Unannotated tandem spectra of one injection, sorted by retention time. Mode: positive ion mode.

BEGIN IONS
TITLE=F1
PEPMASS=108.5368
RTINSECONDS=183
86.004 100
87.004 24
95.014 31
95.037 12
96.010 25
97.950 17
107.019 36
END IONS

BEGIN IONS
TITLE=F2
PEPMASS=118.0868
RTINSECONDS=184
86.005 6
87.005 7
101.084 5
116.005 6
118.087 100
END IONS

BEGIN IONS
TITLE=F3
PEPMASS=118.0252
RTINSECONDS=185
108.001 36
116.005 100
END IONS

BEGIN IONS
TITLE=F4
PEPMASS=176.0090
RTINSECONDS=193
91.054 9
95.009 13
107.001 10
116.006 25
117.004 12
125.009 34
137.003 11
138.005 16
146.008 100
147.004 18
149.024 9
153.956 8
155.978 9
161.926 10
END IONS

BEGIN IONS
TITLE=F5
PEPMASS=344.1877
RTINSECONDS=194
135.123 9
145.064 12
160.076 8
163.078 11
172.075 10
174.056 16
184.075 12
196.075 12
266.159 10
294.147 28
295.153 10
312.155 49
313.169 11
344.185 100
END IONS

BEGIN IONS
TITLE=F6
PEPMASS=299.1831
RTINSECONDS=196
101.006 4
140.999 5
147.056 4
166.081 4
175.026 4
183.054 6
195.068 5
213.009 7
236.983 4
247.032 4
247.150 6
255.002 4
270.027 4
299.180 100
END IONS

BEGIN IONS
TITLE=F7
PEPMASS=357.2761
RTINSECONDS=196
95.018 41
140.148 41
149.139 52
151.115 38
163.150 100
201.168 38
202.947 38
215.141 44
265.142 56
296.885 43
322.283 47
349.136 37
355.238 88
355.271 62
END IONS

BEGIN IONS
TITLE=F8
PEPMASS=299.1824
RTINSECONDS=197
98.857 14
117.071 12
128.036 9
144.058 10
197.951 10
215.142 12
216.074 12
221.154 13
240.971 11
252.985 14
253.144 11
259.138 10
296.941 11
299.181 100
END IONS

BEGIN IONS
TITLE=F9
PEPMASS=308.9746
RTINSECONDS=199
121.029 19
136.974 40
152.949 17
154.986 23
172.956 17
172.995 34
188.966 19
235.047 17
248.970 100
250.960 16
258.140 20
266.982 55
274.098 18
285.071 38
END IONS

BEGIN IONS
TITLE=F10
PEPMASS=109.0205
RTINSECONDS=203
76.999 30
77.998 76
81.071 39
86.005 35
87.004 100
88.024 43
90.946 30
95.008 37
96.012 50
97.011 33
98.016 91
104.016 39
107.019 33
END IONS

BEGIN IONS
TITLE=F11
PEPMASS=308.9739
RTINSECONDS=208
109.103 20
154.988 35
170.958 32
172.954 25
188.968 47
214.990 57
230.959 40
232.996 29
248.968 100
250.970 34
266.982 33
274.092 27
285.072 34
308.971 36
END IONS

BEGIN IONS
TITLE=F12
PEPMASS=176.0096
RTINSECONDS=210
79.021 7
94.063 5
95.010 8
116.006 29
134.978 4
137.006 21
137.183 12
146.008 100
147.006 28
155.015 18
158.994 12
162.099 5
176.010 8
END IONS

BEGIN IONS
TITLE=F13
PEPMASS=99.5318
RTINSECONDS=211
78.000 21
85.989 19
86.004 26
86.062 8
87.003 100
88.026 52
90.949 33
95.008 26
96.007 16
97.009 17
END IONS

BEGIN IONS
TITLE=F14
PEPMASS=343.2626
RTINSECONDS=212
93.071 12
113.083 13
130.050 10
135.842 12
159.114 10
161.131 10
163.074 18
219.137 11
221.155 11
242.055 11
284.053 12
316.683 11
325.257 30
343.266 100
END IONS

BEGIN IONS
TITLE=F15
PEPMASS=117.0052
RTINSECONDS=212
98.997 12
104.940 14
107.002 20
117.007 100
END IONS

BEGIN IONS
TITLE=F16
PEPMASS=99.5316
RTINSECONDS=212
74.934 23
79.057 16
85.984 22
87.006 100
95.010 98
96.007 63
97.039 27
END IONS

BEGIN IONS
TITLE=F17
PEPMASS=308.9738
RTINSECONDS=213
136.975 47
150.034 16
152.944 21
154.984 33
170.957 58
188.965 49
190.962 35
206.984 14
214.987 33
230.956 14
248.969 100
250.962 17
266.981 61
303.078 24
END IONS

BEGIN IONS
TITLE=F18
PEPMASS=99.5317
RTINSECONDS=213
76.999 16
77.998 12
86.006 15
87.005 100
95.010 19
96.010 65
97.030 16
END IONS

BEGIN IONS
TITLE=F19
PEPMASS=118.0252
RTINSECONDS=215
78.033 21
100.937 30
109.019 39
116.006 100
END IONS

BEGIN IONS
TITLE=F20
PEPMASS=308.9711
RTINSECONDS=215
105.037 20
136.974 55
152.945 15
154.986 19
170.955 87
188.969 36
190.962 21
214.987 17
230.962 35
231.974 16
248.971 100
274.090 23
285.072 16
308.974 18
END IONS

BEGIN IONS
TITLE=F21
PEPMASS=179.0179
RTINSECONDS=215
91.004 4
91.057 4
100.072 6
101.003 100
128.021 6
134.956 8
138.990 3
140.034 4
150.019 8
179.016 2
END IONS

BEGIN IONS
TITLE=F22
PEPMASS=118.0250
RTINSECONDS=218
97.986 40
104.013 75
116.005 100
END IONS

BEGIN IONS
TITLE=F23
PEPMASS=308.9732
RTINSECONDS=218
136.975 58
154.986 17
167.033 20
170.955 37
188.967 32
214.994 17
230.959 27
232.999 19
248.970 100
250.970 16
266.980 28
274.092 24
277.915 17
285.071 44
END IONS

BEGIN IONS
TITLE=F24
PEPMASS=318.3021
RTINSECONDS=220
106.086 22
162.974 81
180.983 63
198.998 34
199.998 18
240.988 100
241.994 19
272.021 16
276.999 18
278.036 15
282.283 33
298.043 17
300.289 36
318.304 88
END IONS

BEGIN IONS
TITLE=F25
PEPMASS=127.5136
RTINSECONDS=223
85.042 13
97.995 9
98.012 17
107.012 12
114.965 9
116.005 100
117.008 17
123.992 18
125.014 48
END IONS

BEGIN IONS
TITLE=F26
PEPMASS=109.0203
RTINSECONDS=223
78.002 32
86.008 46
87.004 100
95.011 23
96.000 16
96.012 38
104.017 16
105.013 15
109.021 20
END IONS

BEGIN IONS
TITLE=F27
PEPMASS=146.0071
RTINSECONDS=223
80.992 6
86.005 12
116.003 22
117.007 14
118.069 7
121.963 12
122.021 10
123.991 34
135.038 13
146.008 100
END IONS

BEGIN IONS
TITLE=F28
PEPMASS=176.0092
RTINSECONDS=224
93.070 4
107.002 4
116.007 25
119.033 4
119.051 3
125.009 11
135.013 2
136.998 5
142.985 3
146.006 100
147.006 12
153.963 3
159.017 4
168.014 3
END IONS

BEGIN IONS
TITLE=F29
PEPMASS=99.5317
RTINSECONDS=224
87.003 75
88.023 100
89.036 65
95.005 43
97.026 68
98.019 93
END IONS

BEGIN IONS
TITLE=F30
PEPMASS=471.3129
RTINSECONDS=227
79.022 100
142.025 4
161.136 4
184.072 6
215.177 4
275.202 3
357.281 30
358.284 6
375.280 4
415.278 7
431.237 4
468.314 13
469.319 8
471.316 7
END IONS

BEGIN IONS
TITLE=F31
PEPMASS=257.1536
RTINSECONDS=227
107.086 10
155.077 10
177.091 19
193.073 11
196.957 10
204.105 9
207.122 12
225.134 100
234.138 92
237.138 15
243.147 20
246.150 33
253.110 11
255.154 15
END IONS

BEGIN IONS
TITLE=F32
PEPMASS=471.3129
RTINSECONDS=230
79.022 100
93.068 5
119.087 4
191.179 7
334.113 5
346.040 5
357.277 15
375.297 4
405.125 4
415.283 5
416.284 5
434.308 5
469.254 4
471.314 8
END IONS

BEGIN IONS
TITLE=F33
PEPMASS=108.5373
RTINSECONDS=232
87.005 33
95.009 100
99.014 29
END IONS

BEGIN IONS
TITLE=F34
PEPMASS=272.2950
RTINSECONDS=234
114.057 10
119.083 13
121.098 10
123.110 11
162.992 10
185.048 11
203.105 12
228.869 13
231.094 11
233.982 12
250.105 14
255.161 10
266.988 11
272.295 100
END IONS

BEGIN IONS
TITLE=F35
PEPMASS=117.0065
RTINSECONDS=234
107.013 17
117.005 100
END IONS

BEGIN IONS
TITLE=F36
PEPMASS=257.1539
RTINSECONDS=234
79.020 17
95.082 17
134.955 19
151.072 20
170.077 14
178.942 15
211.150 14
225.132 100
233.133 19
234.138 54
234.168 17
240.197 15
244.146 19
246.144 16
END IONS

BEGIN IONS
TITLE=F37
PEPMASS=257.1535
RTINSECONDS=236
152.970 25
170.080 61
193.104 23
195.975 23
196.951 46
197.978 29
215.983 29
217.131 27
225.144 44
234.139 100
243.142 35
245.145 23
246.151 23
255.145 23
END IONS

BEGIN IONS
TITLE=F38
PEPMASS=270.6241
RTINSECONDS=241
75.882 52
136.928 54
137.044 44
154.946 82
154.983 59
188.970 75
190.967 59
201.025 44
201.053 100
209.985 51
210.976 52
228.976 46
239.098 51
241.978 52
END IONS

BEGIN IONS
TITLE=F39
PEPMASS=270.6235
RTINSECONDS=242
114.053 45
136.930 97
136.974 83
154.946 64
154.982 45
156.972 45
159.041 66
172.955 100
190.977 86
192.940 64
200.948 48
249.147 53
254.287 53
255.157 72
END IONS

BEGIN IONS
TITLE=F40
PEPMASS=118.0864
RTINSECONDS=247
77.019 10
87.042 3
113.962 9
116.007 19
118.084 100
END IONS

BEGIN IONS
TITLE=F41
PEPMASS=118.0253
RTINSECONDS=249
94.944 34
95.010 42
97.994 37
107.001 44
107.023 39
116.004 100
END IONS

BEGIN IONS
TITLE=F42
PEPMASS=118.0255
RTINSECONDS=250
74.982 74
108.994 100
115.017 84
115.986 66
116.007 61
116.110 29
END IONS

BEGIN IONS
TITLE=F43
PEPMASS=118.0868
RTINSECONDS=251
75.032 12
98.982 4
109.024 9
116.005 29
118.088 100
END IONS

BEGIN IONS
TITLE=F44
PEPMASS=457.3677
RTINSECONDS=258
95.086 15
109.101 16
135.119 17
149.137 13
153.126 14
175.148 14
193.161 22
313.276 16
314.274 23
421.348 27
423.329 26
428.367 12
439.364 24
457.368 100
END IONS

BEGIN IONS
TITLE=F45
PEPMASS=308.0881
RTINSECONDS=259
136.976 13
152.945 12
154.988 23
172.955 18
172.996 15
188.961 37
232.998 14
248.966 34
266.979 26
268.147 12
274.088 15
285.071 100
286.085 14
303.092 30
END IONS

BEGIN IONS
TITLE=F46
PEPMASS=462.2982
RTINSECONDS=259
217.169 8
235.170 8
247.240 7
290.282 27
291.284 15
295.200 7
308.296 22
309.293 12
405.961 7
423.312 9
425.339 15
443.358 11
444.292 12
462.294 100
END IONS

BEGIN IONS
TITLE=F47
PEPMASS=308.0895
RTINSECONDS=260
136.975 11
170.956 12
172.994 13
188.965 9
248.913 7
248.969 20
250.971 8
267.049 12
274.091 19
277.156 7
285.072 100
286.079 14
303.083 37
308.093 15
END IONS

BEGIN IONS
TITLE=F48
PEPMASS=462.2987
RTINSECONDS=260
132.049 10
138.059 12
144.951 10
148.039 10
166.160 9
219.175 15
247.243 10
290.284 32
291.288 19
308.290 14
308.974 16
388.264 11
444.282 12
462.301 100
END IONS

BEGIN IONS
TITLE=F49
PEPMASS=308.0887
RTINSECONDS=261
76.043 13
136.977 30
139.044 16
154.979 19
170.953 29
172.996 15
188.969 26
232.091 13
248.968 23
250.158 13
266.985 17
285.069 100
303.077 34
308.093 15
END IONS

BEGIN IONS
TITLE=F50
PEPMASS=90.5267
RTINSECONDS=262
79.021 22
83.003 11
87.005 46
88.023 100
END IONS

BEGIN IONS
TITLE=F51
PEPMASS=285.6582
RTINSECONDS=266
104.108 36
119.087 51
172.952 63
180.954 47
181.980 33
184.076 100
190.967 34
198.958 36
246.985 53
267.962 62
268.145 39
270.135 38
270.240 43
280.939 34
END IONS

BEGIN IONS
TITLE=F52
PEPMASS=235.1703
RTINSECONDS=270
78.925 6
79.022 11
134.036 6
144.086 8
149.064 6
152.985 6
156.963 7
170.938 6
170.955 7
173.011 6
173.977 7
179.106 41
211.981 7
235.169 100
END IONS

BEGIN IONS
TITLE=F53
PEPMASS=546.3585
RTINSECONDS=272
104.105 17
146.981 16
184.074 95
185.089 13
339.286 24
347.924 9
363.287 24
397.483 8
526.457 9
529.350 12
544.297 14
544.340 54
544.767 9
546.355 100
END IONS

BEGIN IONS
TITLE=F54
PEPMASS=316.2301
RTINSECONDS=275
87.026 6
104.107 8
171.114 6
177.008 6
180.984 9
198.996 8
212.235 7
241.087 6
255.165 6
268.154 9
269.937 8
270.228 8
300.209 6
316.231 100
END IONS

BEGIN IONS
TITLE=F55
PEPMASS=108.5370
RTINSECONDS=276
77.001 14
86.007 12
87.004 13
90.903 11
95.010 24
96.011 100
104.017 17
END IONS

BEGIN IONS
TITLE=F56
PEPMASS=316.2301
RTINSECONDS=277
83.058 8
95.088 16
105.004 10
164.986 7
176.975 7
184.072 11
212.235 27
229.039 7
256.003 9
293.138 8
296.155 14
299.202 15
314.182 7
316.229 100
END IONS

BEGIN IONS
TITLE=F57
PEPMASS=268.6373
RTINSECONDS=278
75.022 54
104.109 65
131.004 54
137.130 62
149.012 56
154.943 52
165.031 50
167.045 77
183.979 63
211.943 67
226.938 62
229.120 63
246.802 100
266.951 56
END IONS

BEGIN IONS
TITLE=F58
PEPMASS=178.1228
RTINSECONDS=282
101.003 30
109.040 13
119.048 41
125.014 14
134.954 23
134.980 7
145.066 12
147.005 20
152.968 9
152.992 8
159.002 12
167.101 5
178.121 100
END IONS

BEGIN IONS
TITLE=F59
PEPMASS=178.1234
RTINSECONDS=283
98.986 9
100.978 9
101.004 100
116.003 9
119.048 7
126.008 10
134.956 8
151.028 4
151.966 11
154.943 8
158.032 11
168.962 6
172.944 10
178.120 55
END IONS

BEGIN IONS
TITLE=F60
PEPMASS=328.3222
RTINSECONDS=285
93.072 8
103.040 8
109.099 11
170.913 8
181.907 9
202.054 9
221.228 9
274.039 9
280.302 13
298.948 8
309.194 9
310.309 100
311.315 15
328.320 11
END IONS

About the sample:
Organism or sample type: Mus musculus
MS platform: maXis
Title: CalTech murine model autism study
